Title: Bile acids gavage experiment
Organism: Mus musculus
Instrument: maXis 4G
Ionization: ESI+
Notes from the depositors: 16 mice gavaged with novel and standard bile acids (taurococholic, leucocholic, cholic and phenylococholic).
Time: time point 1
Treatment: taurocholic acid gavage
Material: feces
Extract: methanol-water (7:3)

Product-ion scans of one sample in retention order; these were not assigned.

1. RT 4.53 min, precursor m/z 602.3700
#m/z (Th);height [%]
116.0755;14
133.0902;12
215.1284;100
227.1023;16
259.1553;18
263.1373;67
303.1795;18
313.1764;83
314.1746;23
323.1566;21
341.1698;84
342.1721;17
347.2086;23
470.2359;10
488.2379;30
567.3387;20
585.3427;10
602.3702;10

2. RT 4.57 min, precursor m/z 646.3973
#m/z (Th);height [%]
86.1038;13
120.0821;9
133.0878;23
147.1152;11
149.0626;9
157.1401;12
177.0541;10
180.1033;18
215.1301;100
259.1522;54
263.1419;12
303.1781;23
313.1855;12
317.1187;9
339.1731;10
347.2024;10
360.1592;9
643.2745;10

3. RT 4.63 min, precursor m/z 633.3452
#m/z (Th);height [%]
120.0833;5
137.0631;10
180.1027;11
217.1375;7
229.1535;8
234.1563;5
264.1224;100
265.1269;18
308.0668;10
325.1542;5
329.1465;19
377.2046;31
378.2113;9
405.1989;20
406.1953;5
518.2796;5
554.2512;6
633.3483;9

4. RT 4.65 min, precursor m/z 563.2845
#m/z (Th);height [%]
116.0722;29
120.0840;15
121.1054;11
137.0603;16
166.0895;17
180.1025;20
181.1327;21
192.1013;12
209.1301;20
225.1590;100
253.1546;33
257.1303;12
263.1372;47
273.1636;21
400.2231;12
547.3200;12
561.2916;18
561.3385;30

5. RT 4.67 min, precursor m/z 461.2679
#m/z (Th);height [%]
120.0836;3
121.0655;4
131.0880;3
159.1189;5
175.1099;6
177.0570;4
234.0793;3
243.1049;4
297.1426;4
299.1796;4
327.0956;4
337.2124;3
339.1172;4
389.2485;100
390.2578;16
458.2647;4
459.2721;7
461.2693;48

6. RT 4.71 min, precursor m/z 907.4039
#m/z (Th);height [%]
206.0886;3
217.1408;2
261.1385;2
291.1664;2
303.1679;3
353.0926;3
354.0873;3
373.2735;2
379.2329;2
423.2280;3
425.1894;2
482.2498;2
484.2515;3
531.2690;3
641.2333;4
642.2572;4
905.3903;7
907.4087;100

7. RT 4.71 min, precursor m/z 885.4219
#m/z (Th);height [%]
177.0583;4
250.1444;13
267.1690;100
268.1739;7
315.1978;3
353.0967;8
354.1076;4
402.1576;3
424.1725;3
441.1961;7
451.1561;3
465.2010;8
619.2021;8
619.2621;60
620.2629;23
621.2640;5
885.4254;24

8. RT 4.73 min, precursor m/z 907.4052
#m/z (Th);height [%]
167.0696;6
179.1190;7
180.1006;15
187.0757;8
204.0671;9
303.1649;15
317.2046;7
367.1697;8
413.2177;7
415.2540;9
417.1842;13
423.3088;9
435.2519;7
480.1559;7
532.1853;8
541.2873;9
905.3944;7
907.4091;100

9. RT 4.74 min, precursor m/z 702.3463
#m/z (Th);height [%]
180.1017;80
181.1028;13
208.0585;6
243.1506;9
261.1560;6
273.0871;7
285.0883;15
285.1610;28
287.1041;90
288.1017;11
303.1673;46
305.1853;9
330.2083;7
410.1727;100
411.1726;22
412.1861;18
460.1756;7
575.2587;21

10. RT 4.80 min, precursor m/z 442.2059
#m/z (Th);height [%]
137.0620;100
138.0670;5
148.0049;6
177.0575;6
179.0702;6
180.1058;8
250.1496;12
251.1477;7
253.0867;6
267.1696;15
308.0662;17
325.1041;13
351.0888;20
352.0894;7
371.2562;5
396.1600;7
422.1547;8
439.1762;15

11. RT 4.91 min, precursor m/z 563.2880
#m/z (Th);height [%]
112.0777;9
116.0748;45
169.1340;13
180.0975;12
181.1385;12
209.1274;21
225.1607;100
226.1624;23
253.1552;68
255.1559;11
257.1369;10
263.1386;41
271.1830;9
273.1581;16
355.2631;21
463.2369;12
561.2030;10
561.3189;23

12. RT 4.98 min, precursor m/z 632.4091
#m/z (Th);height [%]
149.1359;5
159.1171;7
207.1387;4
223.0904;4
225.1134;6
313.1515;8
337.2478;9
355.2629;100
356.2625;18
373.2698;50
374.2792;17
431.2735;51
432.2693;7
447.2281;8
465.2505;9
629.3311;4
630.3076;6
632.4082;14

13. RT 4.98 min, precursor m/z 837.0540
#m/z (Th);height [%]
355.2615;10
373.2717;21
374.2729;5
391.2832;7
426.3192;15
427.3217;4
431.2743;100
432.2778;19
449.2858;3
632.4120;13
632.9135;11
633.4135;4
837.0582;3

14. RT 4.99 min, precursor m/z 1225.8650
#m/z (Th);height [%]
355.2615;10
373.2720;43
374.2745;11
391.2823;28
392.2847;6
409.2918;12
410.2961;3
799.5698;3
817.5806;100
818.5847;51
819.5861;15

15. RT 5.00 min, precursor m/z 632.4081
#m/z (Th);height [%]
159.1207;4
161.1312;4
221.1556;5
225.1089;5
263.1355;4
337.2472;8
355.2602;100
356.2639;20
373.2736;56
374.2752;13
391.2887;6
431.2711;39
432.2765;13
448.2381;5
465.2399;6
629.2966;4
629.3403;5
632.4131;16

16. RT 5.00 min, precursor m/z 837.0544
#m/z (Th);height [%]
355.2628;8
373.2718;14
374.2749;5
391.2806;4
426.3186;23
427.3230;6
429.2579;5
431.2743;100
432.2780;19
449.2862;4
632.4113;10
632.9128;7

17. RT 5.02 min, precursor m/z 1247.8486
#m/z (Th);height [%]
193.0932;3
305.1824;3
373.2720;4
391.2870;5
395.2873;8
426.3158;4
429.1720;5
429.2628;6
431.2736;100
432.2782;28
433.2846;6
449.2991;3
472.3052;4
837.5648;3
839.5632;22
840.5767;8

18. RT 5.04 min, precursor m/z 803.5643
#m/z (Th);height [%]
296.0337;5
323.2330;9
341.2470;100
342.2503;19
343.2510;7
355.2640;25
356.2682;8
359.2567;57
360.2592;12
373.2714;27
374.2789;6
377.2785;27
393.2290;7
394.2290;6
395.2444;12
395.2888;52
396.2875;13
397.3066;11

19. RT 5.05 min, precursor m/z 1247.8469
#m/z (Th);height [%]
373.2730;5
431.2751;100
432.2788;25
433.2787;5
837.0589;3
839.5634;24
840.5699;9
841.5701;4

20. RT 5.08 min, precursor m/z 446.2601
#m/z (Th);height [%]
95.0890;6
118.0915;7
124.0786;100
125.0810;6
133.1046;10
140.1100;61
141.1166;6
145.1051;6
165.1268;6
187.1487;8
253.1897;29
254.1981;10
299.1911;9
355.2755;9
411.2113;6
429.2395;7
444.3755;8
446.2577;9

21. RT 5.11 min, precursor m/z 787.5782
#m/z (Th);height [%]
180.1027;5
273.1841;4
290.2115;3
344.2505;3
361.2823;52
362.2855;19
379.2939;100
380.2990;25

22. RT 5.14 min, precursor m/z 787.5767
#m/z (Th);height [%]
273.1904;4
344.2547;5
355.2599;5
356.2625;4
361.2012;5
361.2836;78
362.2873;19
377.2198;6
378.2217;3
379.2083;11
379.2516;10
379.2942;100
380.2061;3
380.2981;27
381.2564;8
381.2946;5

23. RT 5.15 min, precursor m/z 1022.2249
#m/z (Th);height [%]
355.2613;9
356.2655;3
373.2723;49
374.2758;12
391.2823;100
392.2859;29
393.2891;5
817.5806;57
818.5851;33
819.5868;9

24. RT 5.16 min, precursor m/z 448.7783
#m/z (Th);height [%]
107.0909;5
135.1207;6
147.1170;8
149.1322;7
159.1196;12
161.1355;9
195.1379;7
207.1419;7
235.1708;6
337.2549;17
343.2647;5
355.2633;57
356.2642;17
373.2681;14
429.2304;23
430.2386;6
446.2703;9
447.2397;100

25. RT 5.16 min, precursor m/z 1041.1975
#m/z (Th);height [%]
355.2613;7
373.2732;22
391.2838;32
392.2828;7
632.4127;100
632.9119;87
633.4121;36
633.9145;12
634.4116;9
817.5826;10
836.5577;76
837.0609;91
837.5612;34
838.0601;18
838.5621;10
839.0642;6
861.5441;9
862.5613;6

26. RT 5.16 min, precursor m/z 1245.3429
#m/z (Th);height [%]
373.2744;8
391.2816;7
426.3201;27
427.3209;12
431.2759;28
432.2776;9
632.4169;7
632.9152;7
817.5782;17
818.5884;8
836.5599;46
837.0605;54
837.5603;34
838.0543;12
838.5602;6
839.5663;100
840.5682;36
841.5731;6

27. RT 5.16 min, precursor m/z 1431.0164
#m/z (Th);height [%]
373.2722;5
391.2857;10
392.2851;3
817.5813;100
818.5847;54
819.5892;13
820.5860;3
1225.8778;3

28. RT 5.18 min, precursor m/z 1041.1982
#m/z (Th);height [%]
355.2639;8
373.2721;27
374.2722;9
391.2845;48
392.2884;14
618.2439;12
632.3183;9
632.4126;100
632.9145;66
633.3081;11
633.4218;26
817.5864;12
836.5601;62
837.0560;68
837.5544;40
838.0645;11
839.5510;9
861.5541;9

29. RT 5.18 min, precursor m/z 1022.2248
#m/z (Th);height [%]
355.2616;12
373.2739;49
374.2781;13
391.2821;100
392.2869;27
393.2885;7
534.3317;4
613.2819;14
614.2809;6
615.2843;4
616.2217;9
618.2360;8
817.5820;46
818.5855;24
819.5840;8

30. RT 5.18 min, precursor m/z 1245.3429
#m/z (Th);height [%]
373.2717;7
391.2838;8
392.2866;7
426.3188;31
427.3238;11
431.2781;41
432.2773;7
449.2816;4
632.9172;6
817.5854;13
818.5916;11
836.5633;14
837.0681;25
837.5594;16
838.5726;4
839.5627;100
840.5714;37
841.5674;11

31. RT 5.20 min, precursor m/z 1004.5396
#m/z (Th);height [%]
337.2551;10
356.2592;9
373.2853;8
391.2733;8
431.2664;10
462.2652;70
463.2610;30
464.2603;13
478.2509;10
480.2745;85
481.2812;18
482.2935;10
498.2867;100
499.2890;43
500.2916;13
516.2862;7
531.3532;6
596.2592;11

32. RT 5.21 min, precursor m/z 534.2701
#m/z (Th);height [%]
121.1086;9
180.1016;9
225.1164;10
411.2137;14
429.2330;13
447.2409;71
447.3096;10
448.2499;16
465.2532;100
466.2517;20
483.2592;39
484.2671;9
511.2612;12
513.3135;9
531.3287;13
531.3617;23
532.3378;13
532.3721;12

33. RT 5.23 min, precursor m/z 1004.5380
#m/z (Th);height [%]
303.1783;7
398.1920;8
431.2858;8
432.2786;8
462.2641;87
463.2641;17
464.2677;16
478.2547;10
480.2750;60
481.2695;9
498.2861;100
499.3008;20
500.2857;15
514.2958;15
516.2919;12
517.2980;8
596.2559;23
943.9969;12

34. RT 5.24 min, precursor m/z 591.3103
#m/z (Th);height [%]
180.1018;32
183.0308;17
188.0723;6
201.0376;13
208.0592;5
213.1632;5
257.1652;6
303.1681;19
343.1573;6
345.1454;20
356.2586;5
413.2645;100
414.2672;24
431.2765;13
432.2855;7
465.2468;7
469.2653;4
478.2545;7

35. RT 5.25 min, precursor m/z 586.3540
#m/z (Th);height [%]
147.1218;9
185.1347;7
193.1266;6
245.1500;8
255.1742;6
291.1540;6
319.2473;5
337.2507;14
345.1501;15
355.2624;100
356.2645;32
373.2730;10
394.2106;6
445.2074;8
447.2412;13
465.2531;9
536.2370;6
584.3591;6

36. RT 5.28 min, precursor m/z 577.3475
#m/z (Th);height [%]
169.0999;6
187.0603;9
233.0826;6
301.1756;6
309.1254;6
337.2466;7
373.1902;6
375.1658;6
429.2401;7
447.2341;9
465.2545;16
505.3345;62
506.3441;11
507.3384;9
531.3076;6
537.2838;7
575.3259;9
577.3530;100

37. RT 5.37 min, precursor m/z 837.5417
#m/z (Th);height [%]
355.2613;5
356.2658;8
373.2708;12
374.2743;6
391.2795;4
426.3197;7
429.2582;74
430.2599;24
431.2737;100
432.2770;22
447.2715;5
449.2845;4

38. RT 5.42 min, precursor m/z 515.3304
#m/z (Th);height [%]
110.0779;9
120.0866;7
121.1069;6
141.1040;5
142.9421;8
146.0584;5
156.0769;5
184.0798;6
185.0844;5
195.1003;10
211.1411;7
223.0922;6
285.1903;5
381.3121;6
497.3223;9
512.2961;5
513.3204;30
515.3318;100

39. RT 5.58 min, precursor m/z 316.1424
#m/z (Th);height [%]
120.0831;4
121.0877;3
124.0794;10
135.1171;3
138.0922;7
174.0621;3
180.1024;100
181.1059;9
196.0636;4
204.0334;5
206.0479;10
222.0437;12
224.0573;7
240.0528;24
241.0561;4
242.0713;11
254.0755;4
258.0614;19

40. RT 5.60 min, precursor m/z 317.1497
#m/z (Th);height [%]
95.0888;5
97.1077;6
121.1001;5
124.0794;10
133.1030;4
138.0950;8
149.1373;5
180.1030;100
181.1075;17
196.0670;5
204.0317;5
206.0473;6
222.0420;9
224.0625;11
240.0533;33
242.0690;24
243.0727;5
258.0650;14

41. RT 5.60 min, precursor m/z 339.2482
#m/z (Th);height [%]
120.0848;5
121.0911;4
124.0798;5
138.0947;9
162.0936;5
180.1033;100
181.1071;12
196.0644;7
204.0315;8
206.0494;10
214.0767;7
222.0449;5
224.0615;16
240.0541;22
242.0702;39
243.0722;4
258.0638;19
329.1156;6

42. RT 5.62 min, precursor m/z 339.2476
#m/z (Th);height [%]
120.0840;10
121.0919;7
124.0784;5
138.0955;12
178.0567;5
180.1028;100
181.1076;14
196.0642;6
204.0330;8
206.0480;14
214.0771;7
222.0442;7
224.0588;21
225.0639;4
240.0543;26
241.0535;5
242.0708;38
258.0645;19

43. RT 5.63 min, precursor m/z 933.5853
#m/z (Th);height [%]
303.1701;8
313.1536;12
315.1670;6
325.1536;14
327.1667;6
357.2770;4
520.2761;3
615.3177;17
616.3185;16
617.3290;100
618.3317;42
619.3386;25
620.3486;10
633.2994;4

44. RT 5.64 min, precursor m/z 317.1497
#m/z (Th);height [%]
120.0860;3
124.0779;7
138.0928;7
166.0878;4
180.1034;100
181.1067;12
204.0315;4
206.0485;5
214.0763;4
224.0589;9
240.0546;26
241.0585;5
242.0696;23
258.0654;16

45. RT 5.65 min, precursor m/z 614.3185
#m/z (Th);height [%]
180.1031;69
181.1062;6
202.0835;17
208.0618;5
303.1696;42
304.1727;9
305.1840;10
313.1517;100
314.1537;16
315.1657;23
325.1516;72
326.1540;12
327.1663;10
365.1366;4
367.1569;4
490.2312;5
508.2128;6
510.2222;5

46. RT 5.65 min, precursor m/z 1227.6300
#m/z (Th);height [%]
303.1706;11
305.1839;9
595.3530;10
615.3145;12
616.3125;7
617.3339;13
631.2794;27
632.2762;14
633.3008;37
634.2992;11
635.3163;8
637.2983;22
936.3637;10
938.3836;9
1223.6194;8
1224.6184;11
1225.6251;62
1227.6400;100

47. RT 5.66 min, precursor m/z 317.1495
#m/z (Th);height [%]
120.0830;4
124.0794;8
138.0939;4
180.1027;100
181.1050;8
204.0316;6
206.0502;5
222.0437;7
224.0583;6
240.0534;24
242.0685;29
243.0713;3
258.0660;16

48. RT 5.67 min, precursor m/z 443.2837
#m/z (Th);height [%]
96.0937;7
107.0895;10
129.1524;6
131.0886;9
135.1205;7
145.1006;6
149.0996;7
157.0594;5
161.1393;12
171.1204;9
175.1165;13
180.0948;8
201.1292;5
215.0669;7
347.1960;6
431.2276;7
441.2833;23
443.2858;100

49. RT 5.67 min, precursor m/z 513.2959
#m/z (Th);height [%]
147.1178;4
180.1024;100
181.1077;17
225.1040;4
303.1685;31
304.1718;4
329.1156;7
347.1272;16
348.1266;5
349.1408;9
357.2729;4
365.1370;24
366.1387;6
367.1491;15
368.1511;5
465.2528;6
466.2466;4
511.3048;6

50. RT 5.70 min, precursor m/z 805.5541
#m/z (Th);height [%]
183.0799;6
208.0620;9
269.1087;6
303.1693;16
304.1751;11
355.2637;8
357.2667;9
369.2565;17
375.2825;8
411.2469;10
413.2047;8
413.2658;100
414.2663;35
415.2830;54
416.2860;16
419.2314;8
536.2441;6
679.2879;6

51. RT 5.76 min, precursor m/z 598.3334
#m/z (Th);height [%]
162.0558;52
163.0600;5
180.1031;100
181.1073;13
190.0509;25
208.0614;39
209.0629;6
303.1685;8
304.1705;4
305.1853;3
337.2528;6
355.2596;5
462.2663;10

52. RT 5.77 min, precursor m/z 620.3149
#m/z (Th);height [%]
148.0055;7
202.0854;27
230.0423;100
231.0473;26
313.1499;20
315.1666;18
325.1524;9
395.2531;9
413.2615;7
455.9846;7
475.9907;9
477.9868;9
484.2388;6
502.2607;6
520.2713;6
540.0022;25
558.0225;7
620.3220;36

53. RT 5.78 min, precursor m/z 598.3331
#m/z (Th);height [%]
162.0562;100
163.0609;11
180.1031;52
181.1061;9
190.0505;60
191.0547;5
208.0610;64
209.0629;9
303.1693;8
337.2484;5
355.2634;4
462.2635;7

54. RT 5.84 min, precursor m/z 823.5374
#m/z (Th);height [%]
335.2180;9
337.2303;9
357.2743;26
413.2686;11
415.2748;33
416.2770;9
429.2616;15
431.2710;100
432.2401;11
432.2800;23
433.2880;15
435.2386;9
449.1731;10
467.2698;19
805.5321;9
806.5401;9
821.5330;11
823.5419;76

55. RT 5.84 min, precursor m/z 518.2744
#m/z (Th);height [%]
142.9380;5
184.0720;4
369.1911;4
395.2199;10
413.2351;58
414.2371;13
431.2448;100
432.2515;21
449.2566;86
450.2614;16
465.2511;5
467.2667;40
468.2651;9
495.2572;7
496.2740;5
499.3329;4
515.3483;7
516.2729;5

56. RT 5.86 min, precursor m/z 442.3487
#m/z (Th);height [%]
85.0335;100
95.0914;21
97.1067;30
109.1069;16
119.0897;11
133.1071;13
144.1046;41
147.1221;17
149.0984;13
151.0783;11
153.1296;10
159.1221;9
161.1335;24
173.1374;8
227.1326;8
263.2378;16
355.2601;11
442.3487;61

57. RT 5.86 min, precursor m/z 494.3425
#m/z (Th);height [%]
85.0341;40
111.0471;5
123.0470;100
123.1210;4
124.0532;6
144.1044;19
147.0446;5
149.0630;5
149.0976;5
151.0786;5
305.2485;16
306.2527;7
333.2417;79
334.2464;17
351.2509;5
435.2711;14
465.2546;6
494.3424;56

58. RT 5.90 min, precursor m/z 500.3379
#m/z (Th);height [%]
119.0911;11
121.0974;7
135.0804;10
142.9411;8
147.1182;11
149.0622;8
149.0978;12
159.1214;7
175.1443;9
177.0513;12
185.1323;8
187.1501;13
191.1764;10
273.2259;8
283.2391;12
497.3214;16
498.3399;16
500.3390;100

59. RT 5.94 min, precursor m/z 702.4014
#m/z (Th);height [%]
107.0910;5
116.0745;6
130.0609;5
161.1058;6
197.1556;6
224.1656;5
229.1582;15
271.1473;5
287.1754;11
315.1657;11
333.1794;100
334.1835;28
355.2659;7
384.2168;5
402.2411;6
410.1820;6
474.2495;15
644.0040;14

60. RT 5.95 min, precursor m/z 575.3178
#m/z (Th);height [%]
86.1026;5
124.1157;5
142.9449;4
158.0983;12
159.1044;4
172.1168;13
190.0853;4
206.0996;4
229.1575;7
271.1803;100
272.1810;20
299.1757;29
300.1791;5
319.1831;21
355.2615;6
412.2649;5
413.2372;5
573.3044;4

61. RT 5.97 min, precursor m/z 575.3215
#m/z (Th);height [%]
116.0743;6
124.1150;10
158.0975;8
172.1179;13
206.0983;12
229.1536;11
271.1797;100
272.1812;25
299.1756;40
300.1768;10
319.1813;22
320.1872;9
347.1765;6
412.2489;3

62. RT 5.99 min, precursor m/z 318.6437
#m/z (Th);height [%]
105.0731;5
107.0878;5
145.1041;5
159.1194;5
165.0936;19
185.1331;5
210.0472;6
227.1823;6
238.0378;9
246.0076;20
247.1667;6
254.0336;7
254.2012;5
256.0468;31
264.0177;20
282.0269;100
283.0289;13
300.0376;20

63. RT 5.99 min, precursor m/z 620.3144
#m/z (Th);height [%]
162.0546;3
190.0508;4
208.0614;9
230.0421;100
231.0461;14
355.2614;4
413.2642;27
414.2675;5
431.2721;3
540.0063;4
620.3181;53

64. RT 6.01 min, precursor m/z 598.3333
#m/z (Th);height [%]
146.0623;18
147.0641;4
162.0562;100
163.0588;12
180.1012;22
181.1059;6
190.0501;60
191.0535;11
192.0644;8
208.0604;93
209.0627;14
227.1399;3
303.1694;4
319.2363;3
337.2518;6
355.2601;46
356.2619;14
462.2629;6

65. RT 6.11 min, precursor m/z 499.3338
#m/z (Th);height [%]
107.0886;7
126.0279;8
136.0676;8
149.1352;9
177.0609;7
177.1201;7
195.0029;9
335.1845;7
337.2065;8
353.1866;9
367.2119;13
377.1927;8
459.3336;11
479.3144;9
480.3120;7
497.2846;8
497.3300;16
499.3370;100

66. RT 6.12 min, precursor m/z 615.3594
#m/z (Th);height [%]
95.0927;7
147.0527;9
162.0568;25
190.0501;37
202.0873;15
208.0617;100
209.0675;9
293.2037;7
315.1645;10
337.2457;8
338.2527;7
355.2606;38
356.2653;15
462.2692;17
484.2375;9
493.3048;8
502.2431;8
520.2619;9

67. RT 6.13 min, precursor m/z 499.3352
#m/z (Th);height [%]
137.0965;4
169.1042;3
173.0599;3
184.0713;3
335.1898;5
337.1999;3
353.1930;3
355.2075;3
367.2127;4
377.1972;5
399.2513;3
459.3412;4
462.2668;4
481.3327;5
497.2885;6
497.3242;7
497.3740;5
499.3369;100

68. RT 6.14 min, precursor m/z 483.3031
#m/z (Th);height [%]
150.1433;8
161.0183;6
188.1531;9
199.0227;6
203.1459;8
213.1678;8
219.1402;6
224.1043;6
281.1893;10
307.0857;9
333.2314;8
334.2407;15
355.2579;10
411.1663;7
437.2666;18
443.0896;8
481.3334;40
483.3077;100

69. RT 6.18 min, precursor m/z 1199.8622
#m/z (Th);height [%]
415.2792;81
416.2827;21
417.2848;3
433.2898;12
434.2930;3
608.4178;6
608.9197;5
807.5723;100
808.5753;63
809.5782;17

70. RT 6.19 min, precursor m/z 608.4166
#m/z (Th);height [%]
339.2689;5
357.2771;100
358.2795;26
412.2740;3
449.2556;9
467.2656;6
608.4190;4

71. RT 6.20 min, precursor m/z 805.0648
#m/z (Th);height [%]
357.2775;20
358.2798;5
375.2880;6
410.3249;11
415.2798;100
416.2834;18
433.2900;16
608.4189;27
608.9202;23
609.4230;10

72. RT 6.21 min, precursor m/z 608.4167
#m/z (Th);height [%]
339.2689;4
357.2768;100
358.2801;23
359.2861;4
449.2542;9
467.2672;7
608.4197;6

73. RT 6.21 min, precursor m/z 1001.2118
#m/z (Th);height [%]
357.2762;7
375.2875;3
608.4186;100
608.9213;86
609.4227;39
609.9217;8
610.4228;6
785.5903;5
804.5649;14
805.0687;15
805.5699;11
823.5389;5
824.5488;3

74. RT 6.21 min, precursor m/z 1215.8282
#m/z (Th);height [%]
431.2524;14
823.5367;100
824.5422;47
825.5472;14
